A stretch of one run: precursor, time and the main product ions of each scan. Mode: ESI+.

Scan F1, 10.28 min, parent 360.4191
- 175.118,26%
- 177.161,10%
- 185.982,6%
- 288.134,4%
- 332.199,33%
- 333.172,10%
- 342.184,100%
- 343.171,13%

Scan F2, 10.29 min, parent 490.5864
- 292.122,5%
- 436.314,14%
- 454.272,100%
- 455.314,27%
- 456.332,6%
- 472.280,92%
- 473.277,33%
- 474.295,9%

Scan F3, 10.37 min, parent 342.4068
- 130.041,16%
- 145.151,12%
- 156.060,11%
- 170.071,10%
- 173.081,27%
- 184.131,11%
- 187.087,14%
- 213.163,41%
- 234.106,25%
- 246.057,23%
- 248.119,16%
- 255.065,16%
- 272.148,10%
- 274.112,24%
- 281.124,12%
- 283.060,16%
- 286.111,28%
- 288.111,100%
- 289.135,11%
- 300.110,46%
- 312.137,16%
- 324.155,10%

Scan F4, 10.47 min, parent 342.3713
- 130.060,17%
- 170.053,16%
- 173.141,21%
- 187.100,22%
- 213.186,44%
- 234.059,13%
- 246.107,28%
- 248.100,15%
- 255.113,13%
- 265.068,12%
- 269.118,11%
- 272.114,12%
- 274.106,21%
- 283.125,20%
- 286.106,34%
- 287.060,12%
- 288.119,100%
- 289.128,13%
- 300.111,65%
- 301.085,16%
- 312.179,17%
- 324.198,11%

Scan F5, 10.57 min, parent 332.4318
- 177.136,9%
- 240.232,100%
- 241.258,15%
- 312.319,17%
- 313.282,5%

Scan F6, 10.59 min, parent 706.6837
- 248.101,8%
- 266.075,8%
- 350.184,36%
- 351.238,8%
- 364.203,9%
- 366.158,47%
- 368.215,16%
- 380.193,38%
- 398.253,10%
- 450.314,8%
- 479.231,43%
- 480.217,9%
- 493.200,24%
- 507.218,16%
- 592.294,28%
- 593.295,100%
- 594.259,27%
- 595.279,17%
- 606.256,47%
- 607.280,21%
- 678.292,10%
- 690.417,9%

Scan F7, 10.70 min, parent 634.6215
- 218.095,13%
- 236.064,4%
- 308.148,28%
- 326.122,5%
- 336.139,76%
- 337.072,12%
- 354.184,6%
- 421.231,45%
- 422.290,6%
- 449.203,16%
- 450.218,5%
- 521.226,100%
- 522.179,15%
- 549.219,57%
- 550.229,16%

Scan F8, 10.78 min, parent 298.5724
- 107.084,17%
- 112.959,12%
- 121.116,22%
- 134.053,25%
- 279.157,100%
- 282.303,44%

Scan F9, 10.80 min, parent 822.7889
- 266.102,11%
- 282.090,6%
- 284.150,5%
- 384.184,79%
- 385.186,13%
- 400.166,46%
- 401.212,9%
- 402.158,6%
- 545.225,18%
- 546.224,5%
- 561.221,33%
- 562.185,10%
- 645.269,51%
- 646.220,12%
- 661.242,100%
- 662.229,26%

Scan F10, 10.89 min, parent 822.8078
- 266.120,7%
- 282.073,6%
- 384.151,40%
- 385.156,12%
- 400.175,30%
- 401.156,7%
- 545.241,7%
- 561.226,16%
- 562.209,8%
- 563.248,9%
- 599.279,7%
- 603.253,11%
- 604.230,6%
- 645.255,25%
- 646.226,5%
- 661.230,63%
- 662.276,14%
- 663.235,50%
- 736.286,6%
- 764.319,100%
- 765.288,51%
- 766.267,10%

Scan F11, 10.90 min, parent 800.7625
- 244.107,29%
- 260.107,23%
- 262.148,28%
- 263.004,6%
- 278.100,18%
- 523.200,8%
- 527.256,10%
- 539.130,13%
- 638.334,8%
- 639.208,5%
- 742.299,58%
- 743.323,15%
- 752.325,8%
- 768.293,22%
- 769.276,5%
- 770.480,7%
- 772.369,6%
- 780.488,19%
- 781.310,8%
- 781.891,7%
- 782.294,100%
- 783.348,38%

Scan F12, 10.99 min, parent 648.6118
- 218.079,9%
- 250.054,7%
- 308.183,6%
- 322.176,30%
- 323.155,7%
- 336.136,55%
- 337.146,13%
- 350.186,26%
- 354.188,8%
- 363.196,5%
- 435.246,54%
- 436.217,12%
- 449.250,14%
- 450.222,5%
- 463.215,59%
- 464.245,14%
- 535.231,100%
- 536.254,29%
- 549.225,26%
- 550.243,5%
- 563.258,33%
- 564.276,6%

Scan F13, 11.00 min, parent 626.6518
- 182.099,9%
- 186.062,17%
- 196.123,100%
- 197.083,12%
- 200.133,15%
- 210.144,24%
- 214.136,90%
- 215.127,11%
- 228.096,9%
- 314.170,6%
- 385.221,11%
- 399.193,7%
- 413.217,39%
- 414.249,8%
- 427.238,8%
- 431.175,8%
- 445.226,5%
- 513.259,57%
- 514.296,16%
- 541.317,6%
- 598.297,38%
- 599.366,13%

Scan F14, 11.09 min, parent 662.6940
- 218.093,13%
- 336.154,87%
- 337.155,16%
- 354.209,12%
- 449.240,35%
- 450.207,6%
- 467.303,4%
- 549.271,100%
- 550.253,26%

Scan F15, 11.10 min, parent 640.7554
- 186.141,8%
- 196.110,100%
- 197.135,13%
- 214.106,52%
- 215.132,10%
- 314.118,5%
- 427.226,23%
- 428.290,9%
- 445.126,4%
- 527.279,40%
- 528.261,14%
- 612.303,13%
- 613.381,5%

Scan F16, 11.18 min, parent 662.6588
- 218.072,12%
- 236.110,4%
- 336.149,100%
- 337.149,20%
- 354.166,7%
- 449.234,26%
- 450.197,7%
- 549.267,91%
- 550.211,21%
- 551.206,5%

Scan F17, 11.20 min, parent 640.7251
- 186.063,6%
- 196.113,100%
- 197.138,13%
- 214.085,45%
- 215.141,6%
- 314.156,6%
- 427.257,28%
- 428.184,6%
- 445.175,6%
- 527.240,36%
- 528.314,11%
- 612.292,15%
- 613.258,7%

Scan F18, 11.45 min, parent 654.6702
- 185.846,5%
- 196.145,100%
- 197.074,8%
- 210.107,95%
- 211.204,10%
- 214.130,59%
- 215.182,10%
- 228.093,39%
- 282.172,5%
- 327.156,5%
- 427.252,13%
- 428.063,5%
- 429.183,5%
- 440.965,4%
- 441.264,21%
- 442.266,10%
- 444.995,5%
- 541.309,52%
- 542.230,20%
- 543.238,5%
- 626.315,19%
- 627.369,13%

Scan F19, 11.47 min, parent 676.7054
- 218.104,11%
- 232.083,4%
- 336.155,34%
- 337.165,7%
- 350.160,69%
- 351.182,13%
- 368.215,6%
- 449.210,12%
- 450.221,5%
- 463.231,23%
- 563.260,100%
- 564.262,23%
- 565.202,4%
- 576.345,4%

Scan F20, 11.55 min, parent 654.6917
- 186.052,8%
- 196.111,100%
- 197.154,11%
- 200.042,5%
- 210.131,75%
- 211.092,13%
- 214.095,58%
- 215.098,4%
- 228.165,29%
- 314.181,5%
- 427.218,15%
- 428.271,5%
- 441.268,19%
- 442.247,4%
- 459.080,9%
- 526.220,5%
- 541.244,52%
- 542.230,16%
- 626.347,24%
- 627.360,9%

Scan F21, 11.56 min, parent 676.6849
- 218.065,5%
- 232.111,6%
- 336.142,37%
- 337.093,6%
- 350.183,67%
- 351.198,10%
- 368.139,5%
- 449.195,9%
- 463.266,23%
- 464.203,4%
- 563.285,100%
- 564.229,21%

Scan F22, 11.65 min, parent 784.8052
- 234.079,8%
- 244.090,56%
- 245.113,12%
- 262.118,100%
- 263.109,15%
- 362.176,14%
- 441.208,7%
- 495.147,10%
- 523.239,23%
- 524.307,6%
- 541.185,20%
- 623.224,5%
- 756.337,12%

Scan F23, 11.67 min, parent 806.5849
- 266.058,12%
- 284.114,4%
- 384.143,83%
- 385.139,21%
- 402.135,5%
- 545.185,41%
- 546.225,12%
- 645.277,100%
- 646.242,27%
- 647.283,5%

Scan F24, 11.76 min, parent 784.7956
- 234.086,5%
- 244.141,44%
- 245.141,6%
- 262.082,100%
- 263.137,7%
- 362.164,9%
- 494.999,5%
- 523.203,27%
- 524.256,4%
- 541.172,15%
- 542.233,4%
- 623.176,7%
- 756.151,6%

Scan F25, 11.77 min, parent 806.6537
- 266.116,12%
- 284.117,6%
- 384.155,91%
- 385.160,24%
- 402.271,4%
- 545.205,37%
- 546.231,10%
- 645.268,100%
- 646.265,30%
- 647.276,7%

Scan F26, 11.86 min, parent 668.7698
- 196.131,33%
- 200.091,7%
- 210.152,100%
- 211.081,12%
- 214.088,23%
- 228.136,64%
- 229.141,5%
- 441.274,21%
- 442.167,6%
- 455.260,10%
- 456.237,6%
- 473.207,6%
- 555.261,43%
- 556.218,15%
- 640.356,20%

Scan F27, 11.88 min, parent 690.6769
- 218.087,6%
- 232.144,12%
- 350.166,69%
- 351.161,17%
- 364.222,39%
- 365.190,10%
- 368.186,6%
- 463.214,22%
- 464.328,6%
- 477.251,13%
- 577.293,100%
- 578.261,25%

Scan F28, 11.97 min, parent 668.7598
- 196.112,36%
- 197.156,7%
- 200.113,7%
- 210.123,100%
- 211.093,11%
- 214.100,34%
- 228.107,58%
- 229.109,8%
- 282.191,4%
- 441.258,25%
- 455.200,7%
- 459.244,5%
- 555.281,54%
- 556.299,17%
- 640.330,29%

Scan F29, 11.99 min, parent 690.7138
- 232.111,8%
- 350.195,71%
- 351.153,15%
- 364.191,38%
- 365.175,8%
- 368.216,6%
- 463.232,25%
- 464.268,5%
- 477.270,11%
- 577.274,100%
- 578.269,25%

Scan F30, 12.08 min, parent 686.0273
- 668.398,100%
- 669.314,42%
- 670.353,6%

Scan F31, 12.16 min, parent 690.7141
- 218.106,4%
- 232.111,9%
- 350.186,68%
- 351.185,16%
- 364.154,40%
- 365.168,9%
- 368.191,7%
- 463.254,27%
- 464.251,6%
- 477.269,10%
- 491.290,7%
- 577.275,100%
- 578.243,25%
- 579.223,8%

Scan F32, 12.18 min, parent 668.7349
- 196.106,21%
- 210.130,100%
- 211.101,12%
- 214.077,13%
- 228.108,46%
- 328.246,4%
- 441.263,24%
- 455.300,9%
- 555.270,52%
- 556.282,13%
- 640.341,14%
- 641.385,5%

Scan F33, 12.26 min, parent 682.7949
- 200.116,6%
- 210.160,100%
- 211.088,10%
- 228.102,48%
- 229.109,5%
- 342.094,4%
- 455.260,21%
- 456.276,5%
- 569.282,33%
- 570.313,8%
- 654.374,17%
- 655.370,5%

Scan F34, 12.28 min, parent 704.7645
- 232.119,14%
- 364.195,100%
- 365.160,20%
- 477.255,24%
- 478.285,6%
- 591.288,83%
- 592.284,23%

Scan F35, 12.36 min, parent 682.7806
- 200.128,8%
- 210.130,100%
- 211.130,13%
- 228.122,51%
- 229.081,7%
- 455.249,17%
- 456.249,4%
- 473.169,5%
- 569.294,26%
- 570.254,9%
- 654.376,15%

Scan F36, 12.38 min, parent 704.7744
- 232.113,13%
- 364.190,100%
- 365.195,19%
- 382.224,6%
- 477.239,26%
- 478.278,7%
- 591.319,78%
- 592.306,25%

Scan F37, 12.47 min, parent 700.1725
- 682.413,100%
- 683.345,39%
- 684.362,5%

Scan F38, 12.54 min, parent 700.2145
- 682.402,100%
- 683.355,39%
- 684.349,6%

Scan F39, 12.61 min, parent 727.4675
- 210.093,12%
- 228.095,5%
- 435.329,23%
- 436.345,8%
- 453.282,16%
- 682.389,100%
- 683.353,27%

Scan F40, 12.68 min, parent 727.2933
- 210.135,11%
- 228.142,5%
- 435.311,25%
- 453.295,11%
- 455.310,4%
- 682.360,100%
- 683.401,28%

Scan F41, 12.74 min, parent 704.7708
- 232.115,14%
- 250.075,5%
- 364.217,100%
- 365.187,25%
- 382.134,9%
- 477.256,29%
- 478.234,6%
- 591.285,91%
- 592.260,18%
- 593.312,6%

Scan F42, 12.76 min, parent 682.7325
- 200.118,11%
- 210.115,100%
- 211.193,9%
- 228.114,54%
- 229.130,7%
- 342.236,5%
- 455.268,20%
- 569.288,54%
- 570.349,10%
- 654.001,5%
- 654.344,10%

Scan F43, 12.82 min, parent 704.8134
- 232.123,14%
- 364.185,100%
- 365.194,21%
- 382.184,7%
- 477.289,29%
- 478.317,7%
- 591.303,97%
- 592.286,22%
- 593.266,5%

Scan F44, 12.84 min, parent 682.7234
- 200.147,7%
- 210.130,100%
- 211.122,11%
- 228.138,65%
- 229.168,9%
- 342.130,9%
- 455.243,26%
- 457.292,7%
- 569.262,45%
- 570.270,14%
- 571.393,4%
- 654.415,15%

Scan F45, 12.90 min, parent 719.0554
- 232.156,12%
- 364.225,100%
- 365.231,27%
- 366.234,5%
- 378.241,47%
- 379.244,11%
- 380.221,5%
- 382.170,5%
- 477.285,16%
- 478.291,4%
- 491.298,33%
- 492.285,8%
- 591.299,54%
- 592.303,16%
- 605.324,91%
- 606.302,30%
- 607.253,7%

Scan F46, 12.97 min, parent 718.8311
- 232.122,14%
- 246.109,6%
- 250.137,7%
- 364.203,99%
- 365.193,24%
- 366.172,5%
- 378.198,62%
- 379.257,11%
- 382.206,7%
- 477.302,16%
- 491.276,41%
- 492.183,5%
- 591.294,49%
- 592.327,14%
- 605.296,100%
- 606.305,27%
- 607.209,4%

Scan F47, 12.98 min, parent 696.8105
- 200.171,5%
- 210.133,100%
- 214.079,5%
- 224.110,44%
- 228.152,76%
- 229.152,9%
- 242.127,29%
- 246.096,4%
- 343.363,5%
- 455.238,11%
- 469.303,17%
- 473.122,7%
- 486.791,8%
- 583.337,35%
- 584.310,11%
- 668.410,15%
- 669.335,10%

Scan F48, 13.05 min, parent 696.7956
- 199.999,7%
- 210.115,100%
- 211.117,15%
- 213.991,7%
- 224.127,66%
- 225.149,7%
- 228.146,67%
- 229.117,5%
- 242.130,33%
- 243.070,4%
- 342.280,7%
- 469.329,14%
- 470.225,7%
- 486.591,10%
- 487.125,6%
- 570.307,4%
- 583.359,50%
- 584.443,11%
- 668.415,29%
- 669.381,5%

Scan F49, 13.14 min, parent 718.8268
- 232.142,11%
- 246.137,7%
- 364.201,100%
- 365.187,14%
- 378.195,47%
- 379.191,6%
- 382.145,8%
- 396.193,5%
- 477.266,9%
- 491.257,20%
- 492.289,4%
- 591.297,42%
- 592.283,8%
- 605.305,85%
- 606.311,20%
- 607.291,5%

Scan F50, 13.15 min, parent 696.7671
- 200.068,6%
- 210.116,85%
- 211.105,9%
- 224.123,100%
- 225.188,8%
- 228.119,77%
- 229.152,5%
- 242.186,25%
- 342.158,9%
- 355.269,4%
- 455.226,13%
- 469.266,23%
- 470.208,10%
- 472.875,4%
- 569.313,21%
- 570.245,8%
- 583.310,32%
- 584.298,8%
- 668.341,21%
- 669.309,9%
- 691.289,6%

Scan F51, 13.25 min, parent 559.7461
- 178.116,36%
- 221.084,27%
- 246.116,31%
- 286.091,23%
- 299.053,19%
- 351.241,20%
- 439.334,20%
- 456.772,75%
- 471.366,19%
- 474.149,47%
- 479.085,30%
- 515.333,100%
- 516.199,30%
- 517.803,16%
- 519.274,21%
- 536.210,24%
- 537.897,19%
- 538.149,43%
- 541.338,19%
- 542.213,23%
- 542.398,43%
- 558.210,42%

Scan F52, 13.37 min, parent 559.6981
- 239.063,5%
- 439.337,100%
- 440.303,20%
- 455.392,5%
- 479.324,24%
- 480.333,7%

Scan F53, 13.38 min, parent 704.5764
- 232.126,17%
- 364.181,100%
- 365.176,16%
- 366.212,6%
- 382.162,8%
- 477.279,32%
- 478.291,7%
- 591.306,81%
- 592.298,26%
- 684.288,17%
- 685.346,5%

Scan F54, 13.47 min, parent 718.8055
- 232.122,14%
- 246.111,6%
- 364.185,91%
- 365.188,20%
- 378.210,53%
- 379.197,9%
- 382.206,5%
- 396.273,6%
- 477.273,15%
- 491.266,29%
- 492.291,8%
- 591.304,37%
- 592.254,9%
- 605.299,100%
- 606.301,29%
- 607.252,4%

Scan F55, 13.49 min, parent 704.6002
- 232.131,13%
- 364.195,100%
- 365.186,20%
- 366.208,4%
- 382.219,8%
- 477.260,33%
- 478.243,9%
- 591.287,92%
- 592.287,19%

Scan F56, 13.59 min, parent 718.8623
- 232.121,12%
- 246.118,12%
- 250.195,6%
- 364.184,100%
- 365.173,19%
- 378.199,49%
- 379.227,16%
- 382.195,11%
- 396.217,6%
- 477.275,16%
- 491.255,29%
- 492.275,7%
- 591.308,39%
- 592.289,12%
- 605.321,87%
- 606.280,23%
- 607.290,8%

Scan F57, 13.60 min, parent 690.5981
- 232.097,11%
- 350.201,77%
- 351.191,16%
- 364.180,39%
- 365.226,10%
- 368.193,9%
- 382.210,4%
- 463.228,26%
- 477.266,10%
- 577.289,100%
- 578.245,26%
- 687.312,5%
- 688.329,25%

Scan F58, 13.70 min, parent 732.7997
- 232.106,5%
- 246.148,14%
- 264.116,4%
- 364.195,47%
- 365.170,11%
- 378.207,100%
- 379.217,23%
- 491.266,32%
- 492.270,6%
- 505.270,15%
- 605.326,90%
- 606.314,26%
- 619.327,52%
- 620.367,11%
- 621.343,4%

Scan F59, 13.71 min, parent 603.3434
- 483.365,100%
- 484.352,25%
- 523.338,26%
- 524.343,7%

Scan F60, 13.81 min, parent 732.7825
- 232.148,5%
- 246.134,12%
- 264.129,5%
- 364.179,48%
- 365.189,18%
- 378.171,100%
- 379.190,19%
- 396.207,7%
- 491.316,34%
- 492.285,8%
- 505.280,12%
- 605.286,84%
- 606.302,26%
- 615.341,11%
- 619.348,43%
- 620.388,13%

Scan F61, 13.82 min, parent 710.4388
- 210.117,32%
- 214.121,11%
- 224.147,100%
- 225.188,12%
- 228.134,23%
- 242.121,48%
- 243.126,5%
- 469.283,20%
- 470.298,5%
- 483.283,5%
- 504.323,12%
- 583.312,31%
- 597.133,5%
- 598.347,5%
- 654.257,5%
- 663.322,13%
- 682.297,9%
- 682.495,6%
- 693.392,21%
- 695.267,10%
- 696.282,7%
- 708.436,15%

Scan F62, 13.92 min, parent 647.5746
- 235.049,6%
- 291.123,7%
- 329.181,8%
- 347.122,13%
- 385.241,22%
- 386.229,7%
- 441.275,47%
- 442.273,13%
- 527.368,100%
- 528.358,30%
- 529.381,7%
- 567.371,13%
- 568.318,5%
- 591.325,34%
- 592.363,10%
- 603.303,5%
- 613.342,5%
- 629.439,4%
- 643.321,22%
- 645.479,33%

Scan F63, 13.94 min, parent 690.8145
- 232.155,8%
- 350.172,59%
- 351.177,10%
- 364.173,28%
- 365.196,6%
- 368.219,6%
- 463.254,17%
- 464.258,5%
- 477.314,11%
- 527.314,5%
- 571.409,100%
- 572.385,28%
- 573.405,5%
- 577.279,93%
- 578.291,25%
- 653.434,6%
- 687.332,12%
- 688.351,18%

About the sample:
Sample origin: Fungi
Acquired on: amaZon X
Preparation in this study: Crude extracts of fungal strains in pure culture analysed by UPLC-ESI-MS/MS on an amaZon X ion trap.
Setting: root endosphere isolate
Method: UPLC-ESI-MS/MS, amaZon X
Material: crude extract of pure fungal culture
Dataset: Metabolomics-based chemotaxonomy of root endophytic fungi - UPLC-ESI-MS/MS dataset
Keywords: Endophytes, Fungi
